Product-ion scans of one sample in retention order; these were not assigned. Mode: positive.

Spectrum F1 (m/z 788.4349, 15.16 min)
183.999 <27> | 184.944 <2> | 375.163 <2> | 393.177 <4> | 419.171 <9> | 603.524 <14> | 619.292 <4> | 659.338 <3> | 677.326 <34> | 677.970 <1> | 753.354 <100> | 754.017 <4>

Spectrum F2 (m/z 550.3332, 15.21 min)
265.134 <6> | 309.142 <1> | 409.218 <1> | 427.390 <1> | 445.257 <1> | 462.084 <1> | 463.307 <1> | 506.231 <1> | 507.240 <10> | 514.418 <1> | 532.458 <4> | 533.337 <25> | 541.375 <9> | 541.990 <4> | 550.330 <100>

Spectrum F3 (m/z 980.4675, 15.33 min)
227.068 <11> | 265.221 <2> | 395.071 <2> | 425.126 <2> | 457.320 <3> | 493.241 <90> | 494.139 <2> | 511.260 <34> | 549.403 <3> | 577.654 <5> | 591.568 <2> | 652.522 <2> | 659.508 <2> | 687.454 <2> | 737.332 <7> | 739.437 <4> | 759.826 <3> | 765.583 <2> | 773.378 <2> | 776.538 <2> | 777.486 <100> | 795.401 <54> | 829.608 <2> | 835.202 <2> | 840.037 <3> | 857.554 <2> | 880.578 <3> | 918.936 <3> | 924.490 <4> | 926.777 <2> | 938.587 <10> | 943.771 <2> | 945.527 <7> | 950.539 <2> | 962.621 <14> | 963.531 <13>

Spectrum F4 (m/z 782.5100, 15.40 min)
175.068 <5> | 183.994 <9> | 191.035 <7> | 193.024 <3> | 235.041 <31> | 236.038 <15> | 237.041 <5> | 247.153 <8> | 248.129 <7> | 255.109 <5> | 279.063 <14> | 280.083 <9> | 281.081 <3> | 291.164 <31> | 292.160 <29> | 293.171 <8> | 299.121 <5> | 300.164 <3> | 317.255 <4> | 318.182 <4> | 323.103 <7> | 324.096 <5> | 335.190 <15> | 336.219 <17> | 337.210 <5> | 367.123 <4> | 368.142 <5> | 411.193 <4> | 599.479 <7> | 638.353 <8> | 639.358 <6> | 722.513 <5> | 723.498 <36> | 764.485 <100> | 765.501 <93> | 766.142 <3>

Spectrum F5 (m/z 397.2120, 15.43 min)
111.008 <2> | 119.058 <95> | 133.040 <67> | 135.029 <4> | 148.998 <3> | 157.131 <3> | 171.100 <4> | 173.032 <5> | 177.094 <2> | 185.048 <3> | 199.074 <12> | 207.093 <7> | 217.080 <8> | 237.176 <2> | 245.111 <4> | 247.127 <57> | 263.098 <80> | 263.731 <5> | 271.138 <68> | 277.113 <6> | 291.196 <4> | 297.101 <100> | 315.157 <4> | 327.142 <4> | 337.265 <2> | 341.191 <12> | 351.182 <11> | 353.210 <2> | 355.215 <3> | 361.225 <15> | 367.172 <10> | 369.197 <6> | 378.268 <3> | 379.221 <53> | 380.197 <3> | 388.791 <2>

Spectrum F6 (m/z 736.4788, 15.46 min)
175.046 <3> | 177.049 <1> | 191.037 <5> | 193.094 <1> | 209.056 <2> | 211.089 <1> | 219.066 <1> | 235.061 <18> | 247.163 <7> | 253.097 <2> | 255.086 <3> | 265.085 <1> | 273.170 <2> | 279.093 <8> | 289.221 <2> | 291.181 <28> | 299.145 <3> | 305.210 <2> | 309.127 <1> | 317.202 <3> | 323.143 <4> | 335.211 <15> | 343.169 <2> | 349.302 <1> | 367.133 <3> | 379.171 <2> | 411.186 <2> | 423.310 <2> | 455.220 <1> | 593.320 <9> | 631.466 <2> | 675.514 <3> | 676.493 <24> | 718.535 <2> | 719.474 <100> | 720.214 <3>

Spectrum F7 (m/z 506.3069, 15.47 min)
265.144 <8> | 325.105 <3> | 407.098 <4> | 408.217 <1> | 433.246 <1> | 469.543 <1> | 471.301 <2> | 487.458 <1> | 488.403 <7> | 489.301 <100>

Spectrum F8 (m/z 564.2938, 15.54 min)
94.868 <4> | 119.085 <100> | 133.064 <19> | 159.881 <4> | 177.908 <4> | 211.202 <4> | 213.820 <4> | 218.018 <5> | 241.166 <4> | 242.183 <4> | 252.204 <4> | 283.741 <5> | 290.977 <5> | 477.972 <4>

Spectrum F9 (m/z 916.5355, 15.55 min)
107.026 <6> | 117.091 <2> | 121.065 <7> | 131.070 <2> | 133.085 <6> | 135.080 <1> | 147.080 <7> | 149.095 <3> | 151.015 <100> | 151.052 <4> | 163.111 <3> | 165.091 <6> | 177.113 <1> | 191.106 <2> | 193.122 <1> | 195.041 <5> | 209.116 <2> | 247.205 <25> | 273.221 <2> | 283.094 <1> | 291.231 <22>

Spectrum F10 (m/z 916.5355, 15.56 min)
193.102 <3> | 194.976 <4> | 211.101 <3> | 219.081 <3> | 235.104 <8> | 239.055 <13> | 247.139 <15> | 255.139 <5> | 273.157 <5> | 279.077 <7> | 283.007 <52> | 289.130 <7> | 291.133 <62> | 299.125 <7> | 309.242 <3> | 317.170 <10> | 319.254 <3> | 327.025 <16> | 335.197 <28> | 343.194 <5> | 361.244 <4> | 371.089 <7> | 379.254 <3> | 387.228 <3> | 415.163 <4> | 423.380 <3> | 459.159 <7> | 469.394 <3> | 503.179 <4> | 513.518 <3> | 547.277 <4> | 591.252 <3> | 643.526 <3> | 773.389 <12> | 898.585 <5> | 899.529 <100>

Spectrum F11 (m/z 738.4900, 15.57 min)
103.039 <100> | 104.042 <19> | 105.043 <7> | 121.064 <5> | 122.068 <2> | 133.085 <5> | 134.089 <1> | 135.080 <1> | 147.065 <8> | 147.080 <5> | 148.068 <2> | 148.083 <1> | 149.095 <2> | 163.111 <1> | 165.091 <5> | 166.094 <2> | 191.103 <2> | 209.116 <1> | 247.205 <10> | 248.208 <10> | 249.212 <3> | 291.231 <9> | 292.234 <11> | 293.238 <5>

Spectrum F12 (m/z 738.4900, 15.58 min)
175.076 <2> | 191.026 <3> | 192.030 <2> | 235.025 <16> | 236.061 <9> | 237.052 <5> | 247.187 <4> | 248.188 <4> | 249.114 <2> | 255.080 <2> | 279.089 <5> | 280.077 <4> | 281.036 <2> | 291.192 <15> | 292.169 <17> | 293.200 <9> | 299.220 <3> | 317.130 <2> | 318.193 <2> | 319.260 <2> | 323.110 <3> | 324.131 <2> | 325.141 <2> | 335.183 <7> | 336.226 <8> | 337.194 <6> | 368.138 <2> | 378.276 <3> | 395.276 <2> | 594.305 <3> | 595.321 <7> | 678.495 <4> | 703.495 <4> | 720.497 <6> | 721.467 <100> | 722.152 <3>

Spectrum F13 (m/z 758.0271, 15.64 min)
93.031 <10> | 113.892 <9> | 184.073 <95> | 206.115 <11> | 209.122 <9> | 209.128 <9> | 266.930 <10> | 321.992 <11> | 336.938 <9> | 340.004 <100> | 367.854 <11> | 458.042 <10> | 505.204 <13> | 537.261 <13> | 579.690 <11> | 646.315 <12>

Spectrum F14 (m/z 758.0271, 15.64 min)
183.994 <78> | 281.013 <5> | 294.311 <2> | 339.928 <100> | 341.017 <1> | 397.218 <2> | 437.380 <1> | 483.443 <2> | 503.162 <7> | 520.079 <2> | 547.594 <2> | 603.582 <4> | 612.902 <2> | 617.538 <2> | 633.475 <2> | 642.456 <2> | 656.405 <2> | 659.537 <5> | 660.569 <2> | 687.023 <2> | 696.688 <3> | 698.497 <4> | 699.276 <2> | 701.361 <2> | 711.380 <2> | 712.391 <2> | 716.419 <2> | 721.837 <4> | 722.448 <5> | 723.348 <3> | 727.511 <2> | 733.101 <2> | 739.359 <14> | 740.380 <15> | 741.217 <14> | 744.585 <2>

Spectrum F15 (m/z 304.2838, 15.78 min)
91.054 <1> | 118.086 <1> | 122.081 <9> | 212.237 <3> | 221.150 <1> | 233.151 <1> | 244.168 <1> | 256.263 <13> | 256.291 <1> | 286.274 <2> | 304.282 <100>

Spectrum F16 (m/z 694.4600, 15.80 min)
175.070 <2> | 177.060 <2> | 191.068 <4> | 192.059 <2> | 193.077 <2> | 209.080 <2> | 211.157 <2> | 235.100 <14> | 236.088 <8> | 237.123 <5> | 247.149 <3> | 248.189 <3> | 255.157 <3> | 256.124 <2> | 279.096 <5> | 280.135 <4> | 281.129 <3> | 291.233 <13> | 292.223 <15> | 293.212 <10> | 299.137 <2> | 317.215 <2> | 319.299 <2> | 323.153 <2> | 324.149 <3> | 325.162 <2> | 335.248 <6> | 336.256 <8> | 337.243 <7> | 368.138 <2> | 550.306 <5> | 551.343 <12> | 589.493 <2> | 676.526 <6> | 677.484 <100> | 678.108 <3>

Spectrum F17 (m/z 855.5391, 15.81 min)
90.018 <64> | 103.075 <25> | 116.083 <16> | 117.091 <61> | 131.070 <38> | 133.085 <93> | 147.080 <22> | 147.101 <24> | 149.096 <13> | 161.095 <20> | 161.117 <27> | 175.096 <26> | 175.111 <19> | 177.112 <26> | 191.106 <16> | 193.122 <17> | 205.122 <18> | 219.136 <21> | 247.205 <63> | 249.148 <14> | 266.196 <21> | 273.219 <19> | 291.231 <100> | 296.207 <21> | 310.221 <38> | 317.246 <15> | 335.256 <15> | 340.232 <17> | 354.247 <24> | 398.273 <15> | 440.337 <20> | 484.362 <31> | 528.388 <35> | 572.413 <23> | 616.441 <32> | 704.492 <40>

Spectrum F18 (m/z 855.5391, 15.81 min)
283.138 <8> | 292.161 <10> | 296.156 <24> | 310.166 <12> | 340.214 <20> | 354.229 <10> | 384.238 <16> | 427.301 <10> | 428.279 <16> | 440.327 <23> | 441.307 <9> | 471.321 <21> | 472.316 <13> | 484.366 <37> | 515.386 <15> | 516.338 <9> | 528.383 <46> | 544.388 <10> | 559.357 <15> | 560.343 <10> | 572.430 <33> | 588.443 <9> | 616.450 <41> | 632.456 <10> | 660.461 <16> | 676.500 <18> | 704.523 <100> | 707.433 <21> | 720.517 <23> | 721.460 <23> | 735.437 <14> | 748.560 <23> | 764.546 <60> | 792.520 <10> | 837.597 <14> | 838.593 <14>

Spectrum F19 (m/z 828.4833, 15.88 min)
174.986 <4> | 191.034 <3> | 193.050 <4> | 194.978 <11> | 209.045 <3> | 211.102 <3> | 219.086 <3> | 235.065 <8> | 238.987 <11> | 247.147 <15> | 253.161 <3> | 255.093 <7> | 273.156 <6> | 279.083 <7> | 283.036 <61> | 289.280 <6> | 291.174 <70> | 299.146 <9> | 317.214 <9> | 323.260 <3> | 327.066 <19> | 335.204 <31> | 343.198 <4> | 371.123 <8> | 379.204 <4> | 415.153 <6> | 423.286 <3> | 453.958 <3> | 459.127 <6> | 467.350 <3> | 503.267 <4> | 511.356 <4> | 629.582 <7> | 685.323 <19> | 811.427 <100> | 812.423 <5>

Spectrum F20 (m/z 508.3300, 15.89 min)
184.034 <60> | 421.273 <18> | 490.347 <60> | 491.341 <28> | 508.331 <100>

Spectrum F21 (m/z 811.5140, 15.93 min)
239.103 <10> | 252.127 <11> | 283.157 <10> | 292.158 <10> | 296.163 <36> | 310.188 <16> | 340.207 <26> | 354.227 <13> | 384.239 <19> | 398.250 <11> | 427.308 <14> | 428.272 <17> | 440.316 <30> | 441.306 <11> | 471.314 <23> | 484.363 <54> | 500.381 <10> | 515.329 <24> | 516.334 <12> | 528.401 <41> | 559.408 <10> | 572.432 <46> | 588.395 <9> | 603.378 <11> | 616.449 <20> | 632.461 <15> | 660.490 <100> | 663.398 <16> | 676.493 <20> | 677.436 <23> | 691.440 <16> | 704.502 <23> | 720.502 <53> | 748.510 <15> | 793.482 <11> | 794.522 <17>

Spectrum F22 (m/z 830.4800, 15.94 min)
90.026 <2> | 91.055 <1> | 107.025 <2> | 109.023 <4> | 117.091 <2> | 121.064 <11> | 131.070 <3> | 133.085 <9> | 135.080 <2> | 147.080 <8> | 149.096 <4> | 151.015 <61> | 151.051 <2> | 152.019 <10> | 153.012 <100> | 153.049 <5> | 162.948 <1> | 163.111 <2> | 165.091 <10> | 166.095 <1> | 175.097 <2> | 177.111 <1> | 191.106 <3> | 193.123 <1> | 195.042 <3> | 197.038 <6> | 209.116 <2> | 247.205 <31> | 248.208 <6> | 273.220 <3> | 274.936 <1> | 285.090 <3> | 291.231 <33> | 292.234 <7> | 293.236 <2> | 679.447 <1>

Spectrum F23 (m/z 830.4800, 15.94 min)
175.076 <5> | 195.086 <8> | 197.005 <9> | 211.078 <5> | 235.064 <9> | 239.009 <8> | 241.017 <8> | 247.127 <18> | 248.198 <6> | 255.185 <8> | 273.233 <6> | 279.171 <6> | 283.046 <29> | 284.033 <16> | 285.058 <52> | 289.272 <6> | 291.200 <70> | 292.165 <21> | 299.154 <11> | 317.242 <11> | 323.170 <5> | 327.060 <10> | 328.101 <7> | 329.152 <21> | 335.198 <37> | 336.195 <15> | 343.187 <5> | 373.096 <7> | 379.201 <5> | 417.126 <5> | 505.194 <4> | 686.386 <10> | 687.407 <19> | 812.466 <76> | 813.499 <100> | 814.529 <6>

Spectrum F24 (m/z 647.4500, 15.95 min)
146.996 <3> | 165.044 <3> | 175.064 <1> | 177.075 <1> | 191.027 <5> | 209.032 <3> | 211.062 <1> | 235.064 <18> | 247.159 <5> | 253.074 <2> | 255.093 <3> | 273.242 <2> | 279.070 <8> | 289.189 <1> | 291.185 <29> | 297.097 <1> | 299.146 <2> | 305.255 <1> | 317.218 <3> | 323.121 <5> | 335.217 <15> | 349.316 <1> | 367.138 <2> | 379.125 <2> | 411.272 <1> | 423.275 <1> | 491.348 <1> | 505.237 <19> | 511.325 <2> | 543.467 <1> | 587.418 <64> | 591.363 <1> | 629.569 <5> | 630.429 <100> | 631.424 <71> | 632.303 <1>

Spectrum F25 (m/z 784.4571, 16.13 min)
107.026 <4> | 121.065 <8> | 131.070 <2> | 133.086 <6> | 147.080 <7> | 149.096 <3> | 151.015 <100> | 151.051 <3> | 163.111 <2> | 165.091 <8> | 167.106 <1> | 184.073 <8> | 191.106 <2> | 193.122 <2> | 195.041 <7> | 209.117 <2> | 211.133 <1> | 239.067 <1> | 247.205 <24> | 273.221 <2> | 283.094 <3> | 289.252 <1> | 291.231 <27>

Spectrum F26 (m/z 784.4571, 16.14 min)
175.043 <4> | 184.009 <4> | 191.052 <4> | 193.056 <4> | 194.991 <12> | 209.083 <5> | 211.066 <4> | 219.070 <3> | 235.087 <10> | 238.991 <13> | 247.157 <19> | 253.091 <3> | 255.114 <6> | 273.182 <6> | 279.105 <8> | 283.045 <68> | 289.220 <7> | 291.182 <73> | 291.808 <5> | 297.088 <3> | 299.138 <8> | 317.217 <10> | 323.147 <4> | 327.051 <23> | 335.216 <42> | 343.195 <4> | 371.083 <10> | 379.224 <4> | 415.159 <8> | 423.340 <4> | 459.158 <6> | 503.184 <4> | 511.410 <3> | 641.306 <30> | 724.533 <5> | 767.406 <100>

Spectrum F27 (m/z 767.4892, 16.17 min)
239.096 <15> | 252.120 <12> | 283.151 <13> | 292.149 <11> | 296.165 <47> | 310.187 <19> | 312.163 <9> | 340.216 <33> | 354.212 <14> | 384.247 <23> | 396.298 <10> | 427.306 <20> | 428.291 <14> | 440.327 <50> | 441.324 <12> | 456.328 <10> | 471.295 <38> | 472.309 <19> | 484.366 <45> | 500.388 <10> | 515.380 <21> | 528.396 <55> | 544.377 <10> | 559.411 <18> | 572.412 <21> | 588.414 <15> | 616.467 <100> | 619.383 <16> | 632.448 <19> | 633.398 <26> | 647.418 <12> | 660.482 <23> | 676.481 <54> | 691.482 <9> | 704.485 <18> | 750.494 <26>

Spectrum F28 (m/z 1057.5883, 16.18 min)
269.238 <1> | 387.308 <57> | 388.301 <2> | 389.267 <11> | 510.381 <2> | 527.700 <4> | 528.337 <100> | 529.329 <5> | 530.301 <40> | 1039.555 <1> | 1040.645 <2>

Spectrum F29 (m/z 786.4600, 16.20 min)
175.068 <4> | 184.000 <32> | 194.974 <6> | 196.986 <11> | 209.064 <5> | 211.120 <4> | 235.093 <9> | 239.062 <5> | 241.011 <11> | 247.155 <20> | 255.123 <7> | 273.173 <5> | 279.107 <8> | 283.037 <17> | 284.048 <10> | 285.031 <52> | 289.212 <5> | 291.200 <76> | 292.162 <14> | 293.197 <4> | 299.174 <7> | 317.294 <8> | 327.061 <4> | 328.102 <4> | 329.143 <18> | 335.252 <38> | 336.263 <8> | 373.149 <7> | 417.206 <5> | 461.205 <6> | 505.275 <4> | 642.301 <5> | 643.291 <30> | 768.528 <30> | 769.457 <100> | 770.414 <4>

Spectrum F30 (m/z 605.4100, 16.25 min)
95.085 <4> | 97.101 <1> | 103.039 <100> | 103.075 <2> | 104.042 <11> | 109.101 <2> | 121.064 <11> | 122.068 <3> | 123.117 <2> | 131.070 <1> | 133.086 <9> | 134.089 <2> | 135.116 <1> | 147.065 <10> | 147.080 <5> | 148.068 <2> | 148.083 <2> | 149.096 <2> | 163.111 <1> | 165.091 <12> | 166.094 <4> | 177.111 <1> | 191.091 <1> | 209.116 <4> | 210.120 <2> | 235.117 <3> | 247.205 <12> | 248.208 <9> | 261.221 <1> | 262.224 <1> | 265.252 <1> | 291.231 <17> | 292.234 <15> | 305.246 <2> | 306.251 <3> | 605.411 <3>

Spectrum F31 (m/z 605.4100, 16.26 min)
147.028 <2> | 165.072 <3> | 177.073 <1> | 191.076 <3> | 209.075 <4> | 210.071 <1> | 211.108 <1> | 235.094 <15> | 236.103 <4> | 247.197 <3> | 248.178 <1> | 253.096 <2> | 255.144 <1> | 265.219 <2> | 279.122 <6> | 280.146 <2> | 291.220 <14> | 292.231 <8> | 297.122 <2> | 305.210 <1> | 306.215 <1> | 317.248 <2> | 318.269 <1> | 323.122 <2> | 335.246 <10> | 336.271 <7> | 447.278 <1> | 448.278 <2> | 461.255 <19> | 462.262 <13> | 500.386 <1> | 587.423 <40> | 588.437 <100>

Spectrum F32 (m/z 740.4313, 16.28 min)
150.937 <12> | 165.096 <4> | 173.079 <2> | 175.055 <3> | 191.116 <3> | 194.970 <12> | 209.130 <7> | 211.169 <3> | 235.064 <8> | 238.991 <13> | 247.152 <16> | 253.145 <3> | 255.097 <6> | 273.167 <4> | 279.182 <7> | 283.043 <57> | 289.283 <3> | 291.181 <67> | 297.159 <3> | 299.202 <6> | 317.239 <7> | 323.120 <3> | 327.062 <19> | 335.204 <35> | 371.103 <9> | 379.302 <5> | 415.144 <7> | 423.362 <4> | 459.213 <4> | 503.227 <3> | 597.291 <43> | 599.562 <8> | 681.536 <3> | 705.504 <7> | 722.409 <10> | 723.414 <100>

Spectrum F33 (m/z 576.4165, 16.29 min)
102.128 <35> | 120.966 <43> | 133.086 <32> | 164.007 <31> | 165.091 <23> | 221.071 <20> | 262.800 <18> | 291.225 <27> | 311.072 <21> | 333.851 <22> | 435.249 <100> | 456.863 <19> | 461.262 <65> | 487.221 <50> | 530.246 <23> | 558.307 <33>

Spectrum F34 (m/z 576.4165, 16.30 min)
236.108 <6> | 288.262 <18> | 289.176 <3> | 292.206 <4> | 337.334 <4> | 340.212 <5> | 379.268 <4> | 380.221 <8> | 404.208 <6> | 405.172 <10> | 412.311 <4> | 435.236 <20> | 461.246 <22> | 475.264 <4> | 487.286 <5> | 489.421 <3> | 502.375 <4> | 503.425 <3> | 516.489 <4> | 520.280 <40> | 521.309 <4> | 523.337 <7> | 529.657 <5> | 530.318 <21> | 531.336 <46> | 532.257 <5> | 533.215 <100> | 534.301 <11> | 539.722 <3> | 540.383 <7> | 541.288 <14> | 546.467 <4> | 558.324 <80> | 559.326 <56> | 566.883 <5> | 567.983 <3>

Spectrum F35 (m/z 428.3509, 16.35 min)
210.126 <4> | 227.149 <1> | 242.970 <15> | 271.107 <4> | 285.122 <4> | 288.330 <1> | 297.026 <1> | 297.834 <3> | 299.041 <81> | 309.205 <3> | 311.304 <1> | 318.995 <2> | 329.223 <1> | 341.013 <6> | 343.170 <1> | 355.003 <100> | 355.706 <2> | 358.160 <1> | 359.144 <1> | 365.425 <1> | 368.226 <1> | 371.224 <1> | 372.175 <4> | 381.288 <1> | 382.216 <10> | 392.206 <4> | 393.266 <6> | 397.340 <13> | 410.255 <30> | 411.227 <27> | 411.987 <1> | 419.747 <6> | 420.398 <1> | 428.356 <3>

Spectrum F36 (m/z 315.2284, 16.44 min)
89.107 <17> | 117.023 <79> | 121.002 <13> | 133.000 <54> | 147.078 <3> | 149.146 <1> | 163.112 <2> | 165.012 <61> | 167.122 <2> | 175.089 <1> | 177.035 <21> | 187.036 <19> | 189.080 <2> | 191.097 <3> | 193.061 <14> | 194.990 <4> | 209.053 <100> | 211.123 <2> | 213.235 <1> | 221.074 <8> | 227.053 <17> | 233.194 <3> | 241.154 <4> | 245.089 <60> | 253.075 <8> | 255.174 <3> | 257.158 <3> | 259.094 <15> | 269.139 <9> | 271.085 <9> | 273.125 <4> | 279.171 <5> | 287.197 <7> | 296.281 <4> | 297.137 <62> | 298.294 <3>

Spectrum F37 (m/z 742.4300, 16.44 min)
152.933 <16> | 164.982 <4> | 175.010 <4> | 196.986 <11> | 209.105 <6> | 211.169 <4> | 235.056 <8> | 241.019 <10> | 247.133 <15> | 253.064 <4> | 255.091 <6> | 273.197 <4> | 279.083 <5> | 282.990 <10> | 284.034 <7> | 285.021 <51> | 289.195 <4> | 291.184 <69> | 292.163 <11> | 293.230 <4> | 297.115 <4> | 299.121 <6> | 317.197 <8> | 323.143 <4> | 329.069 <17> | 335.209 <36> | 336.297 <5> | 373.098 <7> | 379.253 <5> | 417.220 <5> | 423.194 <4> | 467.360 <4> | 598.293 <5> | 599.285 <39> | 724.407 <12> | 725.416 <100>

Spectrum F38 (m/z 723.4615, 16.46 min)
208.064 <10> | 239.107 <20> | 252.145 <19> | 253.121 <10> | 283.139 <15> | 292.176 <11> | 296.160 <55> | 310.196 <23> | 312.160 <10> | 340.206 <43> | 354.223 <11> | 383.269 <12> | 384.251 <21> | 396.250 <18> | 398.251 <10> | 427.315 <26> | 428.289 <21> | 440.339 <44> | 441.312 <18> | 471.324 <39> | 484.353 <59> | 500.382 <12> | 515.307 <37> | 528.412 <22> | 544.411 <14> | 559.358 <20> | 572.430 <100> | 575.358 <17> | 588.416 <14> | 589.375 <25> | 603.411 <14> | 616.481 <20> | 632.465 <53> | 647.439 <15> | 660.421 <25> | 706.489 <36>

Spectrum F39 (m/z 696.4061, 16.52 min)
150.933 <36> | 165.043 <10> | 175.046 <3> | 191.080 <5> | 194.979 <13> | 209.040 <12> | 211.066 <4> | 235.061 <9> | 238.977 <15> | 247.143 <15> | 253.049 <7> | 255.080 <8> | 273.158 <4> | 279.108 <8> | 283.027 <63> | 289.262 <4> | 291.184 <76> | 297.098 <5> | 317.240 <8> | 327.049 <25> | 335.199 <40> | 341.116 <4> | 371.062 <11> | 379.253 <6> | 385.176 <3> | 415.072 <5> | 423.276 <4> | 459.141 <4> | 511.360 <5> | 553.206 <79> | 553.839 <4> | 661.460 <4> | 678.420 <8> | 679.368 <100> | 680.041 <4> | 696.416 <9>

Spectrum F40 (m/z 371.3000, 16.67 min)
227.114 <38> | 228.139 <50> | 259.125 <1> | 297.178 <1> | 314.200 <3> | 315.168 <8> | 325.227 <1> | 343.308 <1> | 353.431 <19> | 354.254 <100> | 355.062 <11>

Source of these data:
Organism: Homo sapiens
Acquired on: LTQ Orbitrap Velos
Preparation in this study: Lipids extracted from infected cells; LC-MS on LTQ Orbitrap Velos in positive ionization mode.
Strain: 2B4
Method: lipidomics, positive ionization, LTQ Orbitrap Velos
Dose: MOI 5
Material: cells
Time: 36 h post-infection
Treatment: icSARS-CoV infection
Study: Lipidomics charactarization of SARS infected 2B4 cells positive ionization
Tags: proteomics
Accession: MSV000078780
